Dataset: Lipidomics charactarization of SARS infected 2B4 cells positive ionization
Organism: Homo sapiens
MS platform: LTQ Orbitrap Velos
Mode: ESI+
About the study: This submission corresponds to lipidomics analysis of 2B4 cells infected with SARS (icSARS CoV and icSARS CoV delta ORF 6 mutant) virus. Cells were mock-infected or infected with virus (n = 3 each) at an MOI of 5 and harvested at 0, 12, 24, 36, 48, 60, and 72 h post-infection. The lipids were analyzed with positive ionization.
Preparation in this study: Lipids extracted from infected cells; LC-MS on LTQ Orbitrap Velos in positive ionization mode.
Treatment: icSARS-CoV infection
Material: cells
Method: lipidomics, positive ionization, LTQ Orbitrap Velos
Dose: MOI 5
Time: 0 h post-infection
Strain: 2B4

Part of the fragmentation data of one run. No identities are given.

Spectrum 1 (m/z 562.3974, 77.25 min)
259.1948=15
262.0163=13
279.2570=13
280.2613=18
297.1823=20
300.1451=14
307.1710=22
311.3787=14
319.1694=16
340.3279=22
342.1825=28
355.1584=14
365.2423=13
406.3759=26
414.0892=13
427.3556=22
436.3249=27
447.5212=15
475.4230=11
483.2132=18
490.3377=12
502.3835=13
506.2825=11
508.5661=13
520.3863=36
526.5344=12
544.5945=100
545.4752=72

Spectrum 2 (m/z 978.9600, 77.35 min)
367.1691=6
500.5933=11
546.3945=6
565.6684=67
579.5688=84
593.5109=11
621.5527=8
633.7874=14
649.7917=11
663.7021=8
665.9742=11
675.8350=6
677.7027=100
691.6896=27
697.7969=13
705.7503=50
719.9731=17
725.6620=5
736.7828=8
796.5335=7
820.8087=6
889.7766=11
893.8484=13
919.8508=7
941.9385=13
943.9550=13
960.8929=6
961.8916=14

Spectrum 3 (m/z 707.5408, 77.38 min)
184.0224=100
184.9638=23
566.7831=3
579.4005=5
580.3388=4
581.3519=9
583.5647=10
587.5645=5
592.4780=6
606.4531=5
651.5108=4
673.7156=3
689.6160=15

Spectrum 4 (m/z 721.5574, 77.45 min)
184.0285=68
184.9965=17
341.2207=4
342.3164=5
468.3950=4
469.4227=3
482.2961=3
580.6467=14
595.3242=100
597.3541=10
598.5548=5
606.4762=46
661.5504=31
703.6343=16
704.4254=31

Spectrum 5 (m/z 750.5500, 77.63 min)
184.0997=4
359.3101=9
361.3616=16
364.2466=100
365.3652=7
366.3202=7
385.4121=4
387.2800=59
390.2651=67
392.3169=25
609.5682=17
626.7158=5
707.6793=7
732.6028=38
733.6668=3

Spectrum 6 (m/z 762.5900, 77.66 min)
184.0014=100
184.9869=29
186.1009=7
378.3397=3
577.6271=23
621.6385=8
694.6011=3
719.5794=9
744.6822=5
745.7722=7

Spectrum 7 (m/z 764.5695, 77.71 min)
184.0722=23
296.2253=6
378.3572=27
387.3882=18
413.8200=8
463.3776=8
475.2903=14
478.3109=6
493.5978=34
507.4550=11
519.4793=7
521.5147=27
523.5274=6
542.5983=8
549.4805=8
579.6075=32
609.6849=9
613.4935=7
622.4998=8
623.5945=100
640.7010=7
663.5305=9
705.6273=12
721.6290=6
744.7851=11
746.6718=28
747.5799=16
753.1936=7

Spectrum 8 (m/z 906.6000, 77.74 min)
282.9748=3
379.2889=5
463.4344=4
535.4073=4
537.3947=4
577.5892=14
579.5217=9
605.5639=100
606.6514=13
607.6727=52
633.6432=19
635.8638=4
646.3997=10
654.4463=4
661.8710=11
664.4895=5
770.7547=10
777.5853=4
782.6678=11
784.5532=5
821.6373=72
846.4249=8
847.6185=7
848.6014=4
875.1909=5
888.7930=14
889.9020=18
890.7571=5

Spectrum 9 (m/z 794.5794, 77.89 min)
184.0619=59
199.0296=4
456.3011=4
457.2897=9
459.1345=9
494.4757=5
495.5698=15
509.7307=3
521.5214=34
523.5266=71
535.6516=13
537.6265=15
549.6182=25
551.6263=18
563.4700=4
577.7149=5
614.7030=8
653.6581=100
679.6621=5
735.5510=53
736.6347=10
776.7068=7
777.6930=17

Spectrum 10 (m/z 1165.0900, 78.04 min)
861.9536=10
862.8377=59
863.8480=100
889.8167=13
890.8294=49
891.9434=91

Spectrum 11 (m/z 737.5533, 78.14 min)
237.2290=5
263.2485=88
265.1034=6
331.1981=6
339.3087=11
377.3596=5
473.3552=5
475.4083=16
483.3151=5
499.4410=7
583.3909=7
591.6318=13
597.3674=17
601.3220=9
608.4810=5
611.4700=13
613.6996=24
650.4562=5
663.5122=25
664.5136=9
675.4120=5
677.7142=17
682.5120=5
702.4497=6
708.3708=6
719.5664=23
720.5429=39
737.5549=100

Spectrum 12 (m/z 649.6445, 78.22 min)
169.1371=10
183.2229=12
185.0803=11
211.1322=22
239.3016=19
240.2315=13
253.2845=10
267.3229=17
309.3168=27
325.3709=16
334.8348=11
347.3709=16
365.3317=28
369.3387=16
373.3976=9
375.3995=12
393.3777=15
485.1200=10
534.6183=10
577.0042=10
590.3442=21
591.8779=9
593.4376=19
594.4930=33
614.4145=16
619.6859=10
631.7513=64
632.6634=100

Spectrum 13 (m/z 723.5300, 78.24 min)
184.0449=5
249.2865=4
364.2341=9
415.1884=4
424.3097=6
480.4147=5
577.7527=7
596.3033=3
597.3007=6
599.5820=100
600.5752=4
608.3936=4
625.6326=9
663.6809=11
664.5530=31
705.6165=14
706.5184=27

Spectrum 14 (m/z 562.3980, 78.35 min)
227.1905=17
277.2353=16
280.3305=76
281.2053=19
284.2228=17
285.2514=16
286.3029=26
305.1030=20
325.2094=16
351.2983=13
353.3030=15
363.2171=12
365.2709=14
398.1313=10
405.3193=14
408.3337=18
416.2879=15
431.3871=23
461.3797=20
475.3142=25
476.9831=12
502.5205=28
526.9147=12
539.3631=17
544.4425=100
545.3962=59
553.2112=17
554.1592=32

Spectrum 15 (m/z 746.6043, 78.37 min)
184.0070=100
184.8127=4
605.5546=92
703.5236=21
704.5405=7
729.5241=4

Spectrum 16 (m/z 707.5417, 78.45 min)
184.0019=100
185.0723=29
265.2772=4
282.2842=4
405.4129=3
566.7014=4
580.4981=8
583.6757=9
587.0566=4
588.2855=4
591.8248=7
592.6180=5
625.5708=6
665.7141=4
671.6409=11
673.7299=4
675.6016=5
685.9321=4
689.5171=20

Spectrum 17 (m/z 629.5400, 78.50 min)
267.3352=6
270.2354=3
271.2036=8
289.2591=7
341.2945=100
342.3031=42
343.3087=29
345.2495=27
555.6855=3
611.6334=4
612.5931=3

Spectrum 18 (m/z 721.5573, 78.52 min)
184.0399=66
184.9178=3
279.1395=3
282.9292=3
431.8110=4
469.2421=5
528.0458=4
580.9533=12
585.6716=4
592.1142=4
595.3544=100
596.3693=5
597.6364=6
598.7709=5
606.3206=58
630.2042=3
661.5466=48
665.3885=9
703.5850=14
704.5864=45

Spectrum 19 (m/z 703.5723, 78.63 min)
184.0040=100
339.3245=6
364.2699=17
365.3177=12
685.5994=23
686.6141=4
695.1622=5

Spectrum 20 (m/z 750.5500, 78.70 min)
266.2772=4
359.3404=7
361.2759=20
364.2250=100
365.2780=5
366.1945=8
387.2449=45
390.2610=62
392.3362=20
493.4321=3
510.3164=4
609.5964=10
707.5817=5
732.6280=41

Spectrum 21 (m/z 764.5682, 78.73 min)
290.3563=5
308.2575=5
324.3204=5
378.3423=24
387.3830=9
451.3478=6
465.4340=12
467.5193=5
475.3583=7
493.4479=46
504.3491=5
508.2260=6
514.4297=5
521.5352=20
549.4125=6
579.5352=11
605.6017=8
618.7293=5
623.5361=100
625.5780=9
627.7586=9
640.6975=10
642.3616=5
663.5359=8
692.5861=13
705.3998=9
746.5463=20
747.7056=24

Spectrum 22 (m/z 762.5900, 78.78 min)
184.0023=100
185.0072=24
186.0323=8
378.2821=5
577.6165=28
621.7250=5
719.5928=3
745.2393=4

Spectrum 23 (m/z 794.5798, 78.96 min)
184.0555=64
184.7914=5
199.0037=11
437.2946=4
457.2999=14
459.3340=9
493.5051=6
495.5172=22
509.6086=11
521.5630=44
522.4552=9
523.5830=88
535.5076=25
537.6494=18
549.6481=42
551.5588=6
609.5383=4
614.6818=10
622.5839=4
652.6064=3
653.7238=100
717.6234=4
735.6016=52
736.7134=10
751.5433=8
776.7605=10
777.5621=13
778.1665=3

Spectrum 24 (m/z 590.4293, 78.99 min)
447.3142=5
530.4484=6
572.2689=10
573.4000=100

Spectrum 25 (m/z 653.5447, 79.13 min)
157.1490=14
171.1495=20
173.2109=21
175.1682=11
199.1115=13
201.2128=26
213.1426=40
227.1982=24
229.1982=12
235.1767=12
267.2390=12
283.3094=13
297.3569=52
311.2827=47
312.3501=20
313.3007=23
327.2742=13
339.3807=12
341.3344=100
355.2881=11
367.3604=25
369.2613=44
385.3058=16
593.7263=15
634.7318=29
635.7264=31
636.6011=50
644.9667=13

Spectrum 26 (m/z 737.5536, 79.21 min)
149.0365=9
184.1243=15
211.0948=14
245.2585=8
263.2247=100
301.1779=7
475.3902=11
519.2836=10
549.4375=7
565.3972=10
583.6516=12
591.5479=20
597.4156=18
601.5163=7
602.6340=11
608.2049=16
613.6086=11
614.6948=8
625.8959=9
639.7199=7
662.6488=12
663.5508=68
664.5828=7
665.2748=13
677.5667=8
679.8079=10
695.2196=8
719.8398=27

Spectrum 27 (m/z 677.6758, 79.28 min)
141.1839=6
165.1878=6
183.2177=10
184.0278=21
211.2299=22
239.2752=22
247.2877=6
267.3370=28
281.2890=30
295.3231=9
305.2616=8
325.3063=39
351.3612=9
369.4485=25
370.2994=14
440.5372=14
536.5648=6
551.2816=8
565.2653=7
579.5694=14
584.4486=8
593.7299=13
617.5568=58
618.3180=7
621.4018=58
659.7229=70
660.5195=100
661.5414=30

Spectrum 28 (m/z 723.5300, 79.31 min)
184.0809=4
327.3466=3
364.2939=6
365.3619=15
397.2837=3
463.4268=4
596.3753=4
597.4404=4
599.5471=100
608.4969=3
625.6163=7
664.4856=21
705.7100=13
706.6838=15
714.6436=4

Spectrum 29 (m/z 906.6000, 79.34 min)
283.0887=21
287.1387=12
311.2632=10
355.0092=8
579.6296=12
585.2268=10
591.4869=10
601.5560=12
605.5886=74
607.7386=17
633.8275=20
646.6327=89
649.4609=8
650.5038=9
661.8004=9
697.3915=19
747.6182=9
770.8276=25
807.5011=12
809.9277=7
816.5222=16
819.6000=13
821.6351=100
847.5522=10
863.5480=6
877.5481=11
888.8184=9
889.7534=12

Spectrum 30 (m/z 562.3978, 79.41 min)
154.0504=5
171.1648=7
239.2461=6
241.1604=10
255.2435=10
264.2606=11
265.2629=6
283.3535=6
299.0292=6
308.7014=9
310.1826=4
326.3723=10
340.3444=9
342.7482=7
345.4217=10
392.8002=21
426.2010=12
478.5079=6
480.4832=7
482.3524=5
502.4033=11
506.2918=7
518.1111=6
526.5432=28
530.0659=8
544.5999=100
545.5402=61
546.2961=11

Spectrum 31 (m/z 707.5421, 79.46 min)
183.9786=100
185.0290=21
186.0409=4
452.4431=4
469.4541=8
549.3463=3
551.4641=3
559.4595=3
562.5089=4
581.4774=9
583.5349=11
592.5432=12
614.5250=8
617.4216=4
622.6915=6
630.1838=4
649.5245=4
671.7974=8
689.4838=14
690.4626=5

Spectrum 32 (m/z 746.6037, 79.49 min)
184.0049=100
605.5671=92
606.5345=3
703.5424=14
704.5071=6
728.4230=3
729.4850=5

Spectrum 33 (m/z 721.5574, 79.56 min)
184.0593=59
184.9793=15
186.0653=5
469.1207=6
535.4804=3
580.5730=11
595.3997=100
596.4448=4
597.6313=13
598.4523=5
606.4304=63
623.7178=5
661.4221=42
678.9956=8
703.7728=16
704.5121=34

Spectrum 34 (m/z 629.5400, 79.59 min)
163.1809=3
189.0678=6
267.3250=4
270.2637=4
271.1958=8
289.1915=6
327.2514=4
341.2546=100
342.2901=39
343.2681=25
345.2439=26
611.9110=4
612.7206=4

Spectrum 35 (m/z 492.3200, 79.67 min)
268.2509=4
341.2003=3
346.3603=4
386.2147=5
392.2666=4
393.2153=5
408.4135=4
432.2724=5
434.2651=4
436.0648=14
449.8227=5
474.2603=23
475.3481=100
483.4677=8

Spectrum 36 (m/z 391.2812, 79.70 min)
113.1199=67
148.9808=61
150.1249=4
167.1122=20
167.9424=4
195.1673=11
234.8909=3
247.1690=5
261.1948=66
279.1145=100
292.3402=6
313.3761=4
329.3524=4
347.1283=8
349.2898=3
355.4278=4
373.3158=17
374.2647=7
374.9002=3

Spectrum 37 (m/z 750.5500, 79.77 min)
184.0443=5
359.3106=5
361.3459=16
364.3541=100
365.3466=7
366.3221=5
387.2736=55
390.3045=73
392.3029=16
592.0854=3
609.6729=10
626.6448=3
707.5455=3
732.6085=28
733.5311=7

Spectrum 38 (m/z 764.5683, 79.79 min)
184.1492=18
186.0147=5
354.2461=6
378.2798=17
387.3439=12
403.4018=7
409.4995=5
423.2328=9
438.3350=5
480.4350=6
493.4302=18
496.0587=9
508.4158=7
521.4856=20
522.9155=7
526.2403=5
579.6112=6
598.1804=5
623.5513=100
640.5612=5
663.5012=11
677.6056=8
703.0294=10
705.4622=5
706.5865=13
721.6462=17
746.7152=41
747.9066=14

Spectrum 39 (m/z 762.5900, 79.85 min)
184.0047=100
184.9901=22
186.0586=5
577.6001=20
621.5283=5
719.5023=4
744.6525=10
745.6759=4

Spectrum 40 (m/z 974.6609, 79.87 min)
341.3434=27
503.5841=20
519.6140=41
561.4544=35
590.0962=42
627.5295=70
628.7319=28
655.4967=40
664.6028=20
677.8466=84
690.2575=18
703.8262=33
788.1844=27
792.0629=23
815.7108=59
822.7173=33
830.6427=35
838.6935=91
843.3538=70
843.9620=33
889.5981=100
892.5491=93
910.6154=24
923.1227=45
928.9482=38
956.1595=27
956.8554=31
958.0164=55

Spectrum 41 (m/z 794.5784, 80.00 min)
183.9998=58
437.2758=7
457.3384=14
459.2853=11
463.2369=10
493.4319=12
495.4360=29
509.5913=10
521.5491=48
523.4973=100
535.5317=21
537.4984=25
549.5185=39
551.5380=9
563.5511=11
577.5630=6
614.6060=8
622.6141=5
652.4310=6
653.5912=91
734.2221=7
735.5435=54
736.5803=7
748.8377=8
751.5684=6
776.5146=10
777.6730=18
794.5705=54

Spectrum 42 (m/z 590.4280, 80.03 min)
447.3807=6
485.5075=4
530.3304=6
572.5607=19
573.4100=100
574.2988=4

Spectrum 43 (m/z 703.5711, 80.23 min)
184.0045=100
339.3064=4
340.2024=3
364.2556=16
365.2769=17
605.7068=4
685.6669=22
695.5287=3

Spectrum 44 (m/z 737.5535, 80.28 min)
186.0368=10
201.8094=12
243.1673=12
245.2176=7
263.2150=100
263.8841=6
296.3320=6
320.3792=7
339.3004=33
388.2520=7
449.3266=6
453.3422=7
475.4166=19
477.3116=7
530.5580=6
565.8306=10
584.5549=7
591.4930=8
597.6360=11
601.5814=27
608.4896=10
611.4436=6
614.5953=6
663.5035=52
678.4354=15
679.6346=11
719.6423=15
720.5524=7

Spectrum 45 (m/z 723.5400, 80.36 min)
184.8962=4
308.1859=4
359.3726=6
364.3346=9
365.3611=5
512.5165=3
575.8821=5
577.6222=8
582.6624=4
597.4161=4
599.5859=100
600.4180=8
604.2590=3
618.4554=6
625.6586=11
663.4780=4
664.5121=11
681.6848=6
705.6432=7
706.5873=21
714.6896=3

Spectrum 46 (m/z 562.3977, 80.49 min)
134.1317=20
185.2044=12
205.1888=18
219.1796=36
221.1077=19
223.2354=13
228.2500=23
237.1887=27
268.2926=13
280.1672=12
297.3492=19
299.2949=12
306.2432=17
337.2623=15
340.3349=22
363.2258=14
404.3667=13
406.0494=27
438.4770=23
450.1664=12
469.4077=15
475.2791=19
514.0366=15
516.5643=21
517.9438=12
544.4917=100
545.3320=87
547.2463=14

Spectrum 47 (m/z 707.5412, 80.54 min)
183.9955=100
185.1338=20
266.2551=5
289.0601=6
357.1880=4
365.2740=5
398.3254=5
431.2966=9
437.3542=5
449.5139=3
551.4365=5
561.5533=6
581.2469=15
581.8969=3
583.7523=6
587.5175=4
592.4746=14
595.5420=6
650.1479=5
652.5778=4
665.3941=4
671.7686=10
688.6449=3
689.7410=13

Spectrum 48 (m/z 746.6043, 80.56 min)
183.9995=90
184.9885=3
605.5471=100
703.4786=29
729.6031=5

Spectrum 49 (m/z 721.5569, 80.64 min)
184.0178=69
185.0190=11
270.1103=3
283.2624=4
342.9708=4
411.3856=4
433.6771=3
469.2922=11
531.1895=6
579.7632=3
580.6391=5
581.4567=8
595.3018=100
596.4357=9
597.5669=20
598.2639=4
599.0891=3
606.4886=48
609.7720=3
659.6777=4
661.5391=47
667.3913=5
703.8890=18
704.6068=46

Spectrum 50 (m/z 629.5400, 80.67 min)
161.1054=4
203.1248=4
267.2350=4
270.3404=3
271.2274=9
289.2716=10
341.2849=100
342.3512=53
343.2952=24
345.3375=26
346.3523=4
555.6823=3
611.5909=4
612.6829=4

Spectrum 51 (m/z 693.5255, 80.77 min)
173.0143=12
184.0189=59
233.1824=13
289.1689=25
309.2553=32
336.1670=9
442.4290=14
454.9655=17
507.4280=13
515.2316=12
521.3857=10
534.5578=12
552.5035=14
570.0378=20
592.5024=16
595.5056=16
599.0021=32
606.6278=13
628.2048=17
633.8862=15
637.2401=15
651.6373=14
652.5065=13
657.3483=11
675.6107=100
678.9982=14
684.2703=25
685.0665=48
